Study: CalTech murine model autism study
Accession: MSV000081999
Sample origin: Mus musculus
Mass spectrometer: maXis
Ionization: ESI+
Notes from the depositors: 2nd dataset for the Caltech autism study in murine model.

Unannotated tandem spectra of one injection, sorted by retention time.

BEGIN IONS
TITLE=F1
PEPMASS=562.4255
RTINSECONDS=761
562.4258 100
560.3777 5
559.5246 5
559.3880 12
548.3989 4
547.3962 3
546.3925 5
542.4726 3
532.3839 5
519.3684 5
504.3467 5
490.3308 8
476.3209 7
463.3102 3
462.3096 3
450.3113 3
448.2843 5
435.2695 3
434.2631 6
393.2281 5
364.1942 5
350.1735 3
337.1690 3
336.1524 3
309.1425 4
309.1297 3
308.1302 17
296.1308 3
295.1212 15
278.1190 3
267.1262 9
239.1332 6
207.0987 3
188.1002 3
186.0869 3
165.0915 3
END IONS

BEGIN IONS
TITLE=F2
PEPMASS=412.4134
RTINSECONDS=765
412.4139 100
410.3419 8
410.2920 3
403.2469 5
397.3505 4
396.3213 5
395.3914 13
394.3988 8
394.3086 6
389.2815 8
382.2018 5
381.1898 3
380.2766 7
377.3095 4
367.2186 4
350.3264 5
329.3204 4
327.1259 6
326.2613 5
287.0618 4
276.2689 6
228.0581 5
218.0473 3
201.0647 4
193.1995 6
185.9930 6
182.9718 4
177.0906 5
157.0954 5
139.1510 3
137.1293 4
119.0800 5
109.1017 8
105.0688 6
99.0791 3
97.0980 6
END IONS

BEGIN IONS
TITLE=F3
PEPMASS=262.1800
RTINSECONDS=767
262.1830 100
245.8769 6
237.8923 7
220.1668 4
216.1058 6
208.8791 8
189.0800 6
188.1097 4
179.1030 5
END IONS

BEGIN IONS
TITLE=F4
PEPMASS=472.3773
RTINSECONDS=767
472.3810 8
470.3647 5
469.3591 10
217.1400 8
216.1389 100
202.1191 4
201.1144 49
188.1093 4
186.0932 9
173.0827 12
172.0749 11
END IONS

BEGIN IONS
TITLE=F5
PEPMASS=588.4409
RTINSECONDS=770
588.4400 100
574.4227 6
573.4256 4
567.4896 3
531.2480 3
530.3530 5
476.3183 6
462.3061 3
448.4727 3
434.2643 3
420.2661 3
406.2598 3
406.2357 3
404.3475 3
393.2332 4
392.2204 5
379.2133 3
378.2050 7
364.1865 4
350.1738 7
336.1553 3
322.1461 3
309.1249 4
308.1271 19
306.1440 3
295.1254 5
294.1121 14
293.1133 4
266.1217 3
258.1706 3
252.1020 3
241.0995 3
177.1125 3
174.0933 4
152.0832 3
108.0850 3
END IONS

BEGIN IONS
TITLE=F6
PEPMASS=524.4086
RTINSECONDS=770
524.4127 100
521.4691 3
508.3802 6
480.3437 10
462.4050 3
424.2962 4
400.2823 3
396.2674 3
383.3276 4
366.2426 5
338.2469 4
330.2660 3
326.2451 4
300.2292 5
282.1797 4
281.1222 3
270.1826 5
268.2990 20
268.1721 3
263.2578 3
262.2548 4
239.1323 4
230.1546 6
219.1598 3
218.1557 3
217.1364 4
215.1257 5
212.1158 3
203.1254 3
202.1207 4
190.0832 3
188.1079 3
145.1017 6
109.0969 3
107.0472 5
95.0796 3
END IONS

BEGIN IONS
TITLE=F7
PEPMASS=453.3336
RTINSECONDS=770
453.3332 100
250.1062 5
227.1292 3
219.1479 4
188.0367 5
187.0366 78
183.0382 7
141.9855 4
119.0862 4
END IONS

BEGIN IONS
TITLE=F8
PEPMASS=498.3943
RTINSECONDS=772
498.3896 10
431.3526 11
217.1417 14
216.1372 100
202.1186 4
201.1140 50
186.0912 7
173.0826 14
172.0723 8
167.0716 5
END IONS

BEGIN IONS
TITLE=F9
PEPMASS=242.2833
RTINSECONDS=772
242.2853 100
240.2659 6
210.0389 7
203.0531 5
200.9916 6
199.2140 5
198.2159 4
195.1370 6
163.1487 7
139.1159 8
135.1195 7
133.1023 7
132.9706 8
107.0854 6
81.0721 6
END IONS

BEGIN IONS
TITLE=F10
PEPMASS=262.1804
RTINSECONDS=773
262.1823 100
234.9045 5
207.0959 8
183.1106 4
171.1026 5
161.0916 13
151.9272 4
147.0754 4
END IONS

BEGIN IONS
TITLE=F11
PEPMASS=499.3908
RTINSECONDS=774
497.4140 6
497.2811 13
487.3131 7
433.3508 6
432.3587 25
431.3533 100
413.3348 6
399.8779 9
376.2370 7
368.7611 6
337.2805 7
313.1689 7
310.2128 9
274.9927 7
266.1492 6
251.1725 6
248.1450 6
246.1592 6
243.1388 6
233.0731 9
221.1205 8
218.1415 11
217.1339 10
216.1365 49
212.1013 7
201.1122 15
175.0799 13
174.9916 7
167.0727 15
157.0957 7
151.0729 7
147.1159 7
137.0620 8
123.0424 10
121.0617 11
85.0262 7
END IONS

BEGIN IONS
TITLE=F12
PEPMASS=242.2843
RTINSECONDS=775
239.8581 65
210.8878 100
183.0758 100
95.0819 100
END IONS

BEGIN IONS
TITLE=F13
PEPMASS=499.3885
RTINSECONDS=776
432.3554 20
431.3525 100
207.0975 5
167.0687 19
151.0748 4
END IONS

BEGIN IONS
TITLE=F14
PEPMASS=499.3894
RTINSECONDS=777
455.3386 9
432.3560 18
431.3510 100
277.1789 4
221.1172 5
207.0999 5
189.0939 5
187.0352 5
167.0690 31
165.0910 4
END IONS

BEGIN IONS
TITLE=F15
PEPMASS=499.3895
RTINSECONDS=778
497.3958 6
497.3500 6
497.2345 6
480.4885 7
465.2367 4
455.3447 4
454.3288 4
433.3686 7
432.3579 23
431.3506 100
369.1607 4
284.2954 9
263.1623 4
235.1379 4
221.1140 4
207.1062 6
194.0901 6
193.0923 6
188.0400 14
187.0364 5
183.0587 4
177.0937 9
168.0726 4
167.0697 28
163.0695 5
152.0857 4
151.0740 6
147.0821 4
123.1193 9
120.0760 5
97.1036 10
END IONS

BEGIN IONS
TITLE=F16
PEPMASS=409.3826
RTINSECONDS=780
409.3845 100
407.1864 11
377.7112 11
339.3066 16
328.3040 9
315.3063 10
270.0948 10
269.0687 10
245.2247 16
217.1977 14
217.1536 11
216.1857 11
205.1812 11
193.0800 9
189.1643 10
187.0844 13
184.1073 10
182.1711 8
179.0873 9
177.1612 11
177.0942 9
175.1478 12
167.0839 12
159.1188 11
151.1505 9
149.1356 16
145.1045 9
137.1289 13
135.1140 13
133.1016 18
123.1179 19
120.0850 8
109.1007 22
97.1007 9
97.0647 18
81.0684 28
END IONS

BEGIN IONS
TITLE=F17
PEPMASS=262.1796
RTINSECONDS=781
262.1766 100
246.1607 4
233.0283 9
227.8833 7
203.1522 6
189.0722 5
188.0804 5
187.8107 6
179.1089 5
145.1023 9
123.1197 5
END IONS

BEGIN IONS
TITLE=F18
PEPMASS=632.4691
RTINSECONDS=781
632.4662 100
630.5790 5
630.5338 4
630.5016 4
629.5169 6
629.3241 3
616.4647 5
605.4841 8
604.4729 24
589.4503 3
441.3680 3
429.3728 9
366.1989 3
338.1724 5
322.1421 4
310.1384 4
295.1165 3
233.1466 3
232.1322 5
218.0838 3
202.1205 5
191.1045 3
190.0861 8
187.1483 4
179.0705 3
177.0901 4
175.0719 4
174.0948 5
165.0885 13
163.1212 3
149.0944 28
139.0737 4
137.0545 3
133.0990 3
121.1017 3
81.0707 3
END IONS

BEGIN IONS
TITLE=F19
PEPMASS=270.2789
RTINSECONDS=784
270.2775 100
226.2206 5
161.0274 6
143.1004 6
124.0863 4
111.0809 7
109.1011 7
83.0828 5
END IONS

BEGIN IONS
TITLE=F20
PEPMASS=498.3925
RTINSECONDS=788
498.3936 100
235.1520 16
234.1486 63
219.1221 4
218.1187 8
217.1404 6
216.1387 94
204.1002 6
190.0875 8
189.1264 10
188.1069 44
159.1036 4
143.0883 4
END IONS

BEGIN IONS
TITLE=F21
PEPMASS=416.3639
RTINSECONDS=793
416.3645 100
205.1223 4
192.1096 6
191.1066 24
177.0901 6
152.0809 10
151.0745 80
150.0667 11
122.0714 4
END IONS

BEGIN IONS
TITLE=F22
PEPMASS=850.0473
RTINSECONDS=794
850.0499 30
847.5792 5
846.7090 4
809.0028 20
808.0018 100
686.6500 5
685.6525 22
684.6471 41
675.9765 11
667.6393 9
666.6397 20
648.6140 4
563.9604 6
300.2879 7
282.2803 13
245.9384 6
233.1756 11
87.0432 5
END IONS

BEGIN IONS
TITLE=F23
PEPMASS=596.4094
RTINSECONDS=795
596.4088 100
513.3220 9
512.3148 31
445.2564 5
444.2498 5
390.2030 4
378.2074 6
376.1894 7
362.1747 5
349.1616 6
348.1583 11
334.1429 9
324.1521 8
323.1502 22
322.1438 14
205.1050 8
204.1010 81
188.1043 4
187.0964 4
173.0833 5
END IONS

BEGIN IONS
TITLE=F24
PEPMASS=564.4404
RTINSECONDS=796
564.4407 100
562.4603 3
562.3141 2
561.4932 4
561.3229 10
550.4162 2
549.4097 6
548.4077 17
546.5132 2
545.5105 6
544.5043 10
535.3935 3
521.3753 4
520.3743 7
501.4799 2
409.2614 2
313.2854 2
310.3078 4
282.2775 9
281.1138 2
268.2609 2
268.1523 2
267.0875 2
265.2702 7
264.2702 18
252.2658 3
218.1913 2
217.1463 4
202.1232 21
188.1067 5
175.9870 3
174.0916 5
173.0849 5
165.1343 2
136.9768 2
121.0970 2
END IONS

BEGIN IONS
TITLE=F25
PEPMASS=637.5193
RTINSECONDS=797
637.5217 97
635.5011 59
634.5647 15
601.5176 38
588.5056 19
545.4979 15
527.4708 15
473.3643 16
437.3709 15
423.3568 25
357.2777 41
356.2657 28
355.2604 51
340.2903 36
339.2914 100
337.2692 64
261.1812 17
247.2376 23
247.1690 48
235.1068 16
233.1313 19
232.1317 24
229.1557 22
227.1857 15
203.1122 15
199.1433 28
197.1332 23
195.8158 24
195.1304 19
189.1617 18
161.1356 21
159.1138 16
145.1016 53
135.1172 30
83.0844 21
81.0697 22
END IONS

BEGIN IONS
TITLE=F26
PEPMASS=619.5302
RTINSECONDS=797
617.5557 59
617.4831 27
617.4183 20
616.4814 16
602.4573 26
601.5190 56
601.4486 15
601.4084 17
600.4336 100
574.4595 25
572.5125 43
571.5136 57
547.5215 15
477.9849 18
379.2026 15
339.2899 50
338.2805 20
337.2799 69
336.2685 15
333.1649 20
332.1541 17
323.1511 16
321.2686 16
321.2480 18
321.1389 16
309.1344 19
211.2463 15
198.0921 37
188.1060 16
166.0816 17
163.1521 17
154.1754 17
135.1157 29
133.0983 18
125.0939 19
95.1342 16
END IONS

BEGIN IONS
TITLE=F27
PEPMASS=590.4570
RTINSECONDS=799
590.4567 100
588.5424 1
587.4960 2
576.4308 1
575.4282 7
574.4250 11
571.5101 1
569.4842 2
563.4325 1
562.4181 1
561.4105 2
560.4145 1
547.3936 1
546.3954 5
546.3526 1
531.4023 1
530.4025 3
512.3209 2
322.1494 1
310.3092 4
310.1425 1
308.1339 1
295.1213 1
294.1385 1
294.1075 1
282.2794 1
217.1491 4
216.1394 2
203.1243 2
202.1225 12
188.1060 3
174.0930 2
173.0838 2
165.0892 1
159.1174 1
81.0711 1
END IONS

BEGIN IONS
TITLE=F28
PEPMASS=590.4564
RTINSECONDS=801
590.4548 100
588.5458 2
588.4969 2
587.5488 4
576.4363 5
575.4288 13
574.4256 34
564.4359 2
547.3927 3
546.3950 5
532.3814 2
530.3973 3
327.3348 2
310.3085 6
308.1237 4
294.1163 1
293.1011 2
217.1466 2
216.1346 1
203.1221 1
202.1231 12
188.1081 4
174.0892 1
END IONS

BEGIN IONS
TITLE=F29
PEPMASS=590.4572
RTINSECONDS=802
590.4572 100
588.5496 7
588.4642 2
587.5511 12
587.4799 3
577.4534 3
576.4343 6
575.4285 22
574.4261 33
574.3713 3
546.3947 6
532.3874 2
530.3934 2
511.2929 3
476.3208 4
462.2947 3
420.2515 2
364.1947 2
351.1891 2
327.3363 4
320.1627 2
311.3149 5
310.3103 13
309.3174 4
309.1289 3
308.1254 6
295.1195 4
293.1367 2
267.1231 5
239.1286 2
216.1420 4
211.1388 2
202.1227 12
188.1086 3
174.0883 2
173.0802 2
END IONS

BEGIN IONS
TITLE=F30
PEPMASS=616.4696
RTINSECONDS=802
616.4703 100
614.5339 5
614.4150 9
613.9169 5
613.5200 7
613.3223 5
604.4698 5
602.4554 12
601.4446 10
600.4360 12
586.4172 10
558.4026 5
488.3122 7
474.2941 9
460.2872 8
419.2539 5
390.2141 8
364.1838 5
363.1786 5
362.1736 9
360.1655 5
348.1625 9
337.1657 15
336.1602 9
308.1295 4
292.1317 5
269.1825 5
254.1260 5
204.0989 7
203.1240 6
202.1292 7
190.1322 5
188.1050 11
165.0901 7
151.0794 5
149.0932 7
END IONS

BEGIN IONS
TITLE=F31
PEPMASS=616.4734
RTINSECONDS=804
616.4710 100
614.5233 4
614.4667 3
613.5039 6
605.4831 2
604.4696 4
602.4535 3
601.4469 4
600.4438 5
586.4315 4
530.3696 8
488.3215 3
474.2891 4
460.2854 4
418.2334 3
390.1980 4
376.1958 4
363.1891 3
362.1742 5
352.1878 2
346.1961 2
337.1634 8
336.1615 4
335.1541 4
307.1572 4
292.1310 2
205.1046 4
204.0996 8
202.1130 3
188.1076 3
187.0980 4
176.0748 2
173.0852 6
165.0889 3
149.0959 9
101.0744 2
END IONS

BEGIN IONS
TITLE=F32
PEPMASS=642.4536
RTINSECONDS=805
642.4526 100
640.9098 9
639.5467 5
626.4433 20
625.4445 44
624.5411 5
624.4412 95
564.2732 4
540.3420 11
523.2297 5
486.3012 4
418.2411 5
405.2307 4
390.2065 9
377.1881 5
376.1902 18
364.1919 5
363.1821 5
362.1743 6
357.2737 6
351.1790 5
350.1720 9
349.1731 9
249.1265 9
248.1275 31
202.1211 17
201.1154 5
177.0778 5
101.1001 4
END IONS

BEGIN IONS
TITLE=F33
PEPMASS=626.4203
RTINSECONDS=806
626.4189 100
624.6288 9
624.4606 8
624.2104 4
623.5146 5
623.3805 8
623.0355 6
608.4205 5
606.5999 5
605.5510 6
600.4296 4
599.4260 8
598.4268 35
588.6055 4
583.4111 11
373.3094 4
331.2553 4
277.2193 6
267.1207 6
266.2810 6
253.1661 4
243.1283 4
210.0969 4
209.1221 4
204.1030 8
190.0751 4
188.1272 5
187.1043 8
176.0700 16
161.0844 4
149.0959 22
139.0756 4
135.1141 5
123.1146 4
121.0986 4
109.1000 6
END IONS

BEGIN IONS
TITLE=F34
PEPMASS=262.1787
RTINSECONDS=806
262.1814 100
260.0320 4
245.1501 3
238.8761 4
231.0261 3
221.1520 4
220.1615 3
163.1229 4
162.0934 5
161.0969 2
143.0838 4
95.0850 3
END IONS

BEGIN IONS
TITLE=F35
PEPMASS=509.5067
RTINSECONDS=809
509.5064 100
507.5004 7
506.4984 13
480.2736 4
311.3135 6
310.3105 13
299.3090 17
283.2807 10
282.2783 68
281.2939 12
271.3062 3
271.2748 30
268.2589 4
266.1936 3
265.1943 5
264.2669 6
262.1813 4
258.8104 3
256.2659 5
255.2523 9
254.2470 68
254.2113 5
253.2632 7
252.2695 3
250.2518 4
226.2161 14
223.0959 6
183.2156 19
174.0885 4
142.9379 11
133.0666 3
127.1544 4
113.1312 6
109.0639 4
85.1015 11
82.9900 10
END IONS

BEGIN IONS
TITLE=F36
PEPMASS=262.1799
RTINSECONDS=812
262.1830 100
260.1807 4
246.0589 5
227.1473 5
206.1257 6
205.1270 5
195.0443 5
191.1407 6
176.1080 6
167.1062 4
143.0825 5
123.0652 6
END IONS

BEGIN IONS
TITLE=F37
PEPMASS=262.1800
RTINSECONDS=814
262.1776 100
256.0231 4
245.1474 7
239.8768 3
230.1279 5
220.1705 4
204.1031 4
189.0927 9
188.0179 3
187.1112 4
164.1106 6
161.0970 4
131.9906 3
116.0757 4
87.0423 7
END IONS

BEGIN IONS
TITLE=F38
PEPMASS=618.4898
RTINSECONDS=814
618.4849 64
616.4743 100
615.5941 10
615.5082 12
604.4735 11
602.4501 7
601.4480 8
600.4407 27
586.4265 5
573.5261 8
572.5149 6
571.5000 16
533.4669 5
500.4128 6
461.3028 6
460.2869 6
363.2539 8
362.1807 12
345.3219 6
336.1547 6
334.1397 5
321.1377 14
320.1265 5
310.1451 6
217.1432 75
216.1377 68
204.0997 10
202.1172 11
201.1155 36
196.2448 5
187.1006 8
175.1526 5
174.1024 8
173.0804 10
172.0765 6
149.0988 5
END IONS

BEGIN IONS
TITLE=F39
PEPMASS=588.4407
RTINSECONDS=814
588.4411 100
586.4906 3
576.4438 10
574.4188 4
573.4174 3
558.3954 3
531.3715 3
530.3654 9
517.3370 4
502.3315 11
461.2936 5
460.2819 6
448.2780 4
447.2847 5
432.2593 6
418.2500 4
378.1974 3
364.1929 3
362.1757 3
334.1418 5
322.1459 3
318.1489 3
310.3123 12
310.1334 4
308.1268 13
307.1204 13
295.1211 5
294.1154 7
292.1293 4
279.1217 9
278.1129 5
264.2734 3
188.1087 4
177.0548 31
145.0296 5
117.0349 4
END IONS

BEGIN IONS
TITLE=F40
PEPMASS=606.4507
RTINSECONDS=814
606.4511 100
604.4670 9
604.4191 7
603.5074 8
603.4062 12
579.4649 5
578.4615 19
564.4360 11
563.4330 27
562.4323 6
561.4321 13
482.3637 3
392.2169 3
351.3029 3
345.2103 3
337.1674 4
324.2694 3
320.2546 3
296.1246 8
292.2653 4
283.1162 3
277.2190 3
268.0922 4
255.1309 4
254.1162 5
248.2171 3
217.1192 5
215.0459 3
204.1037 13
203.1074 3
189.0773 4
181.1238 9
165.0891 35
163.1093 4
135.1145 3
121.1020 5
END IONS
